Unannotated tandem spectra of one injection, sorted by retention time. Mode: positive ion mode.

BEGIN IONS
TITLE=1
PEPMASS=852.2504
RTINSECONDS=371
184.0774 85
281.0509 94
355.0702 134
356.0814 80
357.0597 152
371.1133 82
373.0993 69
429.1052 63
445.1221 90
852.2523 999
END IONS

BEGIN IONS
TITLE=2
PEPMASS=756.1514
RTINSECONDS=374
184.0739 999
185.0824 78
END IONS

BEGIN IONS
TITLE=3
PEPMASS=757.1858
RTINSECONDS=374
184.0743 999
185.0738 67
END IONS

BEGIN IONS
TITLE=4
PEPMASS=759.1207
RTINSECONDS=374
86.0974 41
124.9997 94
184.0724 999
185.0749 151
757.1537 44
END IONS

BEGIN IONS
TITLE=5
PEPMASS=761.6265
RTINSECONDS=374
184.0730 999
185.0761 518
186.0774 400
187.0802 59
759.1434 74
END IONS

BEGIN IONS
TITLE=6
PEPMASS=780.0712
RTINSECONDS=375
146.9816 90
184.0736 381
185.0738 63
465.2356 54
575.5133 236
597.4883 833
721.4728 913
758.5745 628
759.5795 999
760.5762 415
END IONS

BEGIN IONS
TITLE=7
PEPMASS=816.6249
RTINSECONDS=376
184.0735 118
758.5725 999
816.6232 221
END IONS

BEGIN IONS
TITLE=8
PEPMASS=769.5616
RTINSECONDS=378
184.0726 54
579.5359 118
580.5390 999
752.5515 96
758.5707 184
END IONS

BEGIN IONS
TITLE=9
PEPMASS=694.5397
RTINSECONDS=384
579.5364 999
END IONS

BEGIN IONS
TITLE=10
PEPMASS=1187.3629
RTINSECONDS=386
747.4951 48
784.5853 552
806.5649 999
807.5719 58
1187.3663 499
END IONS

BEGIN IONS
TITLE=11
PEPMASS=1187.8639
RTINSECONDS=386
184.0737 49
747.4932 55
784.5819 713
785.5887 327
806.5677 999
807.5724 500
1187.8641 547
END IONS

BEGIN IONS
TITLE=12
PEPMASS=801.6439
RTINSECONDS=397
184.0731 208
185.0783 45
219.1745 43
742.5781 65
743.5787 999
END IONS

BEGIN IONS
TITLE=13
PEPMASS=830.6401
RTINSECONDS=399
184.0725 193
647.4999 55
771.4888 85
772.5878 999
830.6337 248
END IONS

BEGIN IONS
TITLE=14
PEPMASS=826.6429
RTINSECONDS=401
184.0736 167
766.5839 46
768.5952 740
826.6512 999
END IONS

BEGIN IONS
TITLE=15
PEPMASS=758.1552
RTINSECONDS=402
184.0734 999
185.0760 62
END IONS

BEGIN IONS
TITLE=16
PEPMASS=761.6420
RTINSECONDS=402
86.0973 46
124.9999 110
184.0726 999
184.8569 54
184.9613 60
185.0751 608
496.3408 42
497.3438 55
759.1628 221
END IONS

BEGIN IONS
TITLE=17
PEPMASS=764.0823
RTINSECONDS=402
124.9993 47
184.0733 999
185.0766 443
186.0785 312
187.0809 52
579.5389 125
761.5906 91
END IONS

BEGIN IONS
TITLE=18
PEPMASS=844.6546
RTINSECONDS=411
184.0727 109
786.6043 999
844.6550 244
END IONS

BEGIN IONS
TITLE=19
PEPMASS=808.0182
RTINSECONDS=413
146.9811 77
184.0728 618
185.0779 50
603.5381 169
625.5189 737
749.5125 999
786.6040 693
787.6061 870
788.6080 345
END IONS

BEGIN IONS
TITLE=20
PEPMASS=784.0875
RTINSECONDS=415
184.0726 999
185.0760 57
END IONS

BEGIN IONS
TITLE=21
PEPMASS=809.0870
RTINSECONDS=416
146.9816 85
184.0731 999
603.5357 112
604.5370 90
625.5190 438
626.5212 379
749.5041 574
750.5082 646
786.6013 63
809.0873 150
END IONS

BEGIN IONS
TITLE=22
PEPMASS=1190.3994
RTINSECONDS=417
184.0741 57
786.6026 834
787.6018 160
808.5836 999
809.5873 98
END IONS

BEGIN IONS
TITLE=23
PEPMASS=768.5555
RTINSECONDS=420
341.3066 103
627.5375 999
768.5613 825
END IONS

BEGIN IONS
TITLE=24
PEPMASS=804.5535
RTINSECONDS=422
184.0724 173
745.4922 61
745.5878 47
746.6014 999
774.6083 76
796.5800 90
END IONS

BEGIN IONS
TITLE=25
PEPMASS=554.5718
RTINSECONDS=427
253.2713 41
264.2687 245
265.2719 391
266.2750 216
283.2826 61
518.5221 134
536.5321 999
END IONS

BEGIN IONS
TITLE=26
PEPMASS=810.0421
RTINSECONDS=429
184.0730 999
626.5768 49
750.5341 41
750.5776 55
784.5822 57
END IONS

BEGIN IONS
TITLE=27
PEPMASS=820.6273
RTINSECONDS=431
184.0730 207
762.6039 827
820.6284 999
END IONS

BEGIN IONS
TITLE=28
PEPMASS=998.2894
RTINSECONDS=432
281.0532 43
341.0193 37
355.0725 130
371.1022 140
429.0915 103
445.1242 94
503.1092 58
519.1442 21
963.2540 87
998.2948 999
END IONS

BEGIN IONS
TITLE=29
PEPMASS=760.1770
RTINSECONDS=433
184.0737 999
185.0767 85
END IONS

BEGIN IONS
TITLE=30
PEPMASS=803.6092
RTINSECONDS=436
184.0730 618
385.2782 98
386.2751 114
413.2676 144
419.3044 112
579.5343 999
662.5690 96
788.6179 140
796.6121 112
796.6484 100
END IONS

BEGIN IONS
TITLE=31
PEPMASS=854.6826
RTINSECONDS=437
184.0728 100
219.1734 79
796.6248 999
854.6745 300
END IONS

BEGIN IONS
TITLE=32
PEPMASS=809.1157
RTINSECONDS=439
184.0736 756
624.5693 277
625.5667 707
626.5771 139
748.5692 350
749.5641 999
750.5586 460
751.5214 99
784.5825 113
788.6155 664
END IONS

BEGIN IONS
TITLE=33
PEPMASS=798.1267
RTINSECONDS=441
184.0731 999
185.0768 91
600.5756 55
656.5684 142
657.5739 244
780.6296 104
784.5854 71
785.6589 88
788.6196 168
789.6282 85
END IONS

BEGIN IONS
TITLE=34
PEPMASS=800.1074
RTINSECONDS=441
184.0735 999
185.0778 70
628.5500 42
751.5248 81
752.5290 62
788.6173 394
789.6062 127
789.6343 231
790.6205 49
800.1038 202
END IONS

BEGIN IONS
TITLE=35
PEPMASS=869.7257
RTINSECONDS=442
184.0728 120
811.6699 999
869.7162 195
END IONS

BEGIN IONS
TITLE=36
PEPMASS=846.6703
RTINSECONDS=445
184.0732 109
788.6199 999
846.6628 375
END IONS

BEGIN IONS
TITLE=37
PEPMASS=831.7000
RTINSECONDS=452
184.0721 168
773.6465 245
831.6932 999
END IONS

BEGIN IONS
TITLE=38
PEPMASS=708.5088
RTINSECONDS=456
439.2008 21
495.2673 73
551.3332 127
607.3951 190
663.4484 468
708.5151 999
END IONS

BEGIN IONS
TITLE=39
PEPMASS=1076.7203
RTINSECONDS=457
413.2655 98
414.2619 30
414.2808 26
685.4391 325
686.4423 548
1076.7175 999
END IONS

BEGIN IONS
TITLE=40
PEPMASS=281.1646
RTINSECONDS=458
121.0283 43
149.0226 588
150.0255 897
151.0281 999
205.0873 41
206.0882 58
207.0912 183
281.1651 229
END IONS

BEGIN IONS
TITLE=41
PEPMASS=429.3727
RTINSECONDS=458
135.1109 21
137.0975 18
163.1123 41
165.0885 176
177.0878 27
191.1056 41
205.1236 28
303.2192 18
401.3446 41
429.3728 999
END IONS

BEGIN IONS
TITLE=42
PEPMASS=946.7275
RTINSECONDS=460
264.2648 97
586.5927 59
604.6058 586
622.6136 164
766.6553 72
787.6856 56
886.6165 91
886.6505 143
928.7140 798
946.7236 999
END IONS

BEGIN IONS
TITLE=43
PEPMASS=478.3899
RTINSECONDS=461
88.1126 999
478.3949 801
END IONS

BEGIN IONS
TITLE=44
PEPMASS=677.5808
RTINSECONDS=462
579.5413 765
617.1793 249
677.5768 999
END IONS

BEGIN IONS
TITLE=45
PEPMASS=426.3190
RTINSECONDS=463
162.9469 235
162.9629 45
184.0702 72
264.2682 108
264.2803 43
391.2842 70
417.2942 27
417.3138 212
417.8153 54
426.3222 999
END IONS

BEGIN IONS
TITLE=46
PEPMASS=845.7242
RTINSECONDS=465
184.0727 152
787.6695 999
845.7208 226
END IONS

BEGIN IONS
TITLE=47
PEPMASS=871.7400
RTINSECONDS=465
184.0727 141
813.6861 999
871.7354 192
END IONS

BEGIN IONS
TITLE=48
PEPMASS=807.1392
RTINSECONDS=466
184.0732 119
191.0712 17
586.5990 23
604.6089 34
605.6073 32
624.5464 19
666.5922 64
748.5076 54
777.6126 61
807.1479 999
END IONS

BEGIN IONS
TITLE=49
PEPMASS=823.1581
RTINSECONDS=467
184.0727 155
626.5908 123
653.6136 132
750.5892 222
751.5854 184
776.5980 235
777.6019 207
809.6533 999
810.6591 938
823.1634 611
END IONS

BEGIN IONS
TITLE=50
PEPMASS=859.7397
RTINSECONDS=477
184.0732 141
801.6866 999
859.7367 235
END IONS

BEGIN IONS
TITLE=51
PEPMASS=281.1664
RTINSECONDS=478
121.0275 45
122.0308 48
123.0361 42
149.0231 589
150.0259 810
151.0275 999
206.0915 62
207.0912 162
281.1671 197
END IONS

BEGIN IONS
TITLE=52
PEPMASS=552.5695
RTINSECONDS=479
264.2677 94
268.2993 242
282.2869 25
284.2967 88
476.2222 40
534.5211 59
534.5530 178
534.5757 109
535.5422 62
552.5645 999
END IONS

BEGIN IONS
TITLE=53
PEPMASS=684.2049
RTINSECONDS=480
207.0326 22
221.0835 46
267.0000 20
281.0522 26
295.1023 14
341.0187 160
355.0706 110
400.9851 17
429.0891 259
684.2043 999
END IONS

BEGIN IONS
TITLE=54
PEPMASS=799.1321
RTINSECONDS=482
149.0286 117
184.0729 999
391.2849 230
392.3035 108
618.6085 221
636.6306 103
643.5421 139
780.6727 172
780.6976 267
781.6819 153
END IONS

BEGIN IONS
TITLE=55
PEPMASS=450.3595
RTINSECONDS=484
59.0624 999
60.0646 101
60.0825 54
411.3263 48
420.3222 293
END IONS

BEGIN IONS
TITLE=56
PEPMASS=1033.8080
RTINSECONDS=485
413.2673 290
642.5798 128
643.5278 999
1033.8196 727
END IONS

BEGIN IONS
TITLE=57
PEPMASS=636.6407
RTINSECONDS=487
59.0627 66
264.2693 190
337.2780 42
339.2911 34
600.6145 54
601.5216 79
618.6212 588
619.5347 37
636.6410 999
END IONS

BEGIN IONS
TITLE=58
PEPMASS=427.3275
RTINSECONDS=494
162.9475 116
185.1172 132
222.0209 67
264.2681 108
297.2397 23
315.2561 21
383.1837 20
418.3245 277
418.8057 24
427.3274 999
END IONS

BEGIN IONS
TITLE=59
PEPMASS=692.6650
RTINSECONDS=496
59.0625 52
262.2555 13
301.1431 113
302.1456 56
413.2677 175
414.2715 307
616.5884 21
616.6220 13
692.6625 999
END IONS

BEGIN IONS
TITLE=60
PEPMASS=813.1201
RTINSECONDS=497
184.0719 653
264.2708 184
614.6108 130
632.6234 280
633.6318 47
650.6538 112
788.6304 106
794.6885 999
795.6809 94
809.6165 71
END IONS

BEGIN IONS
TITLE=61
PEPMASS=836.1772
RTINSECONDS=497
184.0728 48
652.6009 58
653.5980 56
776.5961 79
777.6013 169
778.6172 72
806.6384 64
834.5915 83
834.6600 77
836.1849 999
END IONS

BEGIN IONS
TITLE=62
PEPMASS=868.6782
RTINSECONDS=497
184.0721 78
654.6181 43
655.6353 23
778.6219 94
810.6073 407
837.6929 175
838.6662 75
838.6976 29
839.6057 29
868.6782 999
END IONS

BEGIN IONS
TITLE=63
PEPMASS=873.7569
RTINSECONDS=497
184.0724 130
815.7042 999
873.7551 247
END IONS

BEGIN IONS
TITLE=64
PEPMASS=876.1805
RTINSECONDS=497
184.0724 985
654.6030 128
816.6163 189
817.7116 910
818.7158 172
837.6944 328
838.6987 204
845.6653 128
846.1765 364
876.1694 999
END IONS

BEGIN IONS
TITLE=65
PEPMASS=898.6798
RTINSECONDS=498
715.5972 29
779.6134 32
837.6815 15
838.6827 267
839.5872 123
840.6875 14
898.6671 999
END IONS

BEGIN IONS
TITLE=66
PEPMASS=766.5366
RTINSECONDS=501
184.0728 283
308.2949 999
361.2748 643
467.3729 460
493.3893 580
577.5198 423
581.5430 244
707.4979 124
748.5333 111
749.5138 192
END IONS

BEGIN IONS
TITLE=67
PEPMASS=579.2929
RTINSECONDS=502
301.1417 999
579.2967 197
END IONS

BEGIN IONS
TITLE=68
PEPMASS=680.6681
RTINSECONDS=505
59.0623 144
439.2038 21
495.2654 88
551.3265 109
604.6076 43
607.3922 150
663.4547 503
680.6678 999
END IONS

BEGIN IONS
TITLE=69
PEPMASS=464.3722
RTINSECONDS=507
74.0988 425
88.1098 33
149.0222 43
343.0254 93
382.4046 23
425.3348 37
434.3408 136
464.3775 999
END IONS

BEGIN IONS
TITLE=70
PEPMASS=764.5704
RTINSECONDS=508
102.1282 69
282.2806 32
306.2793 16
361.2778 11
385.2735 20
413.2657 12
579.5375 187
644.5977 16
663.4698 12
764.5780 999
END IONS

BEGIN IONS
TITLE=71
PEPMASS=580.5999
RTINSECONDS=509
268.2960 180
286.3097 62
301.1402 989
302.1445 999
312.3297 69
562.5875 213
562.6265 48
563.5297 52
563.5838 70
580.6022 898
END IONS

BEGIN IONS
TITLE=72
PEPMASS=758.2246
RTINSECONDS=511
147.0645 14
184.0726 81
221.0831 28
281.0512 145
341.0178 65
355.0706 46
415.0370 48
429.0888 81
503.1081 121
758.2252 999
END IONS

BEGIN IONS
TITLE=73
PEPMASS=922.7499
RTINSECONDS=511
644.5980 999
778.6188 41
837.6857 268
840.7057 50
END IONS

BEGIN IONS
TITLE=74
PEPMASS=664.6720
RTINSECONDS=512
59.0625 95
440.2093 22
495.2656 38
496.2711 90
552.3333 98
606.6237 22
608.3981 134
629.5484 25
646.6465 66
664.6740 999
END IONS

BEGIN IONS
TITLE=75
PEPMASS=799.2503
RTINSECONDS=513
59.0632 48
149.0229 19
184.0735 135
337.2758 17
391.2846 73
392.2848 63
463.3686 10
636.5989 16
782.5762 28
799.2535 999
END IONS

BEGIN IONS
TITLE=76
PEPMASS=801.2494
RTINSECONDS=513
59.0619 42
184.0728 999
219.1741 193
801.2527 825
END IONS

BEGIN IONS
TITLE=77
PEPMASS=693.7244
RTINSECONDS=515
88.1119 200
301.1393 66
302.1431 80
413.2682 93
414.2734 210
415.2729 224
606.6160 97
630.6129 72
658.5858 129
693.7228 999
END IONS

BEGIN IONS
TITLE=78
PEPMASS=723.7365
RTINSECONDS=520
88.1117 200
264.2661 19
495.2672 13
551.3239 17
600.6059 13
607.4012 14
618.6170 149
636.6323 69
663.4536 125
723.7355 999
END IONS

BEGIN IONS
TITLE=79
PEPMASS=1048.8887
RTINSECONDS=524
413.2715 126
658.6143 999
1048.8871 658
END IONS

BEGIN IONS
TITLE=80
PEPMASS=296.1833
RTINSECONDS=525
149.0233 999
205.0852 201
279.1592 233
END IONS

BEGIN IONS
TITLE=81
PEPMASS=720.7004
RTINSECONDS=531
59.0655 27
71.0613 73
184.0722 48
579.5367 666
634.6363 32
702.6308 56
703.6844 45
703.7101 42
720.6990 999
END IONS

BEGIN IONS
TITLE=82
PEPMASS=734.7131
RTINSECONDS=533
59.0615 46
184.0739 74
437.3707 128
463.3787 69
573.5042 51
615.6198 39
633.6404 131
658.6479 32
674.6391 41
734.7170 999
END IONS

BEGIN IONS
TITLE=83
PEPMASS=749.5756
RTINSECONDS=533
264.2682 170
432.3515 187
433.3586 271
614.6277 105
632.6368 999
650.6448 355
731.5995 46
END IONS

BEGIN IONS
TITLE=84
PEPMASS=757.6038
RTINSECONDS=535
184.0740 77
282.2777 55
672.6248 987
695.6275 77
757.6033 999
END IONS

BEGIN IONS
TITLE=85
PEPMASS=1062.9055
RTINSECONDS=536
413.2658 118
672.6245 999
1045.8325 74
1062.9058 657
END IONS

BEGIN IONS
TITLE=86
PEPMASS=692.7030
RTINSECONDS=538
59.0622 84
301.1408 63
302.1459 37
413.2683 139
414.2717 216
634.6541 21
692.7040 999
END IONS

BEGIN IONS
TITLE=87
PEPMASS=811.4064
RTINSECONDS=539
184.0727 146
185.0762 16
709.3865 287
752.5848 15
794.5601 12
808.9840 12
811.4120 999
END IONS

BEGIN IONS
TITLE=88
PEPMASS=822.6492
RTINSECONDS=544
161.1326 58
525.3940 544
599.5047 999
805.6393 137
END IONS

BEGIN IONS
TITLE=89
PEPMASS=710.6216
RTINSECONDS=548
411.3481 153
437.3633 188
439.3797 72
465.3952 84
467.4138 17
493.4257 79
521.4590 81
549.4910 103
577.5204 129
710.6315 999
END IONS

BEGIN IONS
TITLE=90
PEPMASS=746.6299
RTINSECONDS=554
88.1128 41
89.0717 14
161.1300 14
184.0722 34
473.3651 80
501.3948 68
523.4734 294
680.6233 134
686.6332 81
746.6273 999
END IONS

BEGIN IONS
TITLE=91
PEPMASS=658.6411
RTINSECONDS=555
360.3530 158
640.6318 999
658.6491 336
END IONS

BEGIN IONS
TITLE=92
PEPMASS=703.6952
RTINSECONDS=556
184.0747 248
335.2135 12
343.2517 62
344.2593 17
423.3607 18
667.6432 23
685.5675 26
685.6439 24
685.6975 35
703.6929 999
END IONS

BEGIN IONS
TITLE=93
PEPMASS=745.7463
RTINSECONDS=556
88.1132 259
184.0703 87
663.5704 30
685.4481 51
685.4794 30
687.5596 41
687.5948 30
713.6254 31
727.7565 42
745.7419 999
END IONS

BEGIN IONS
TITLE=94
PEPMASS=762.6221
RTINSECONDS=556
463.3810 296
465.3958 487
489.3951 123
491.4126 190
517.4299 118
545.4623 131
547.4698 134
573.4919 179
601.5229 286
680.6248 999
END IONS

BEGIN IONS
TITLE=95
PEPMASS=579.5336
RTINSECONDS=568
301.1414 999
579.5362 186
END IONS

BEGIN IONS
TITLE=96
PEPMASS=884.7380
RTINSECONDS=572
549.4882 26
573.4884 200
575.5034 575
601.5208 26
611.4662 24
867.7090 178
884.7407 999
END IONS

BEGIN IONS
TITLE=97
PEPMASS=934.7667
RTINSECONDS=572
339.2925 108
613.4887 71
615.4910 69
623.5061 999
625.5200 553
635.4478 63
647.4967 93
649.5179 113
899.7473 80
917.7214 459
END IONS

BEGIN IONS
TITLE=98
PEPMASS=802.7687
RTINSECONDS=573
501.3961 67
502.3970 185
503.4005 244
527.4086 83
528.4123 278
529.4179 303
577.5187 196
578.5240 634
579.5272 999
601.5184 172
END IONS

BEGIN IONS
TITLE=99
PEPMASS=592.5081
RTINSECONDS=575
147.1186 46
369.3510 999
592.5115 237
END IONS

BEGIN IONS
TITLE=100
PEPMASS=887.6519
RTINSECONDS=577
88.1132 30
574.4893 27
576.5024 35
599.4941 38
600.5157 136
601.5195 52
602.5239 68
805.6373 22
870.7064 22
887.6607 999
END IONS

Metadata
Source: Homo sapiens
Material: plasma
Method: reversed-phase LC-MS positive mode QTOF
Clinical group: diabetic
Neuropathy: present
Title: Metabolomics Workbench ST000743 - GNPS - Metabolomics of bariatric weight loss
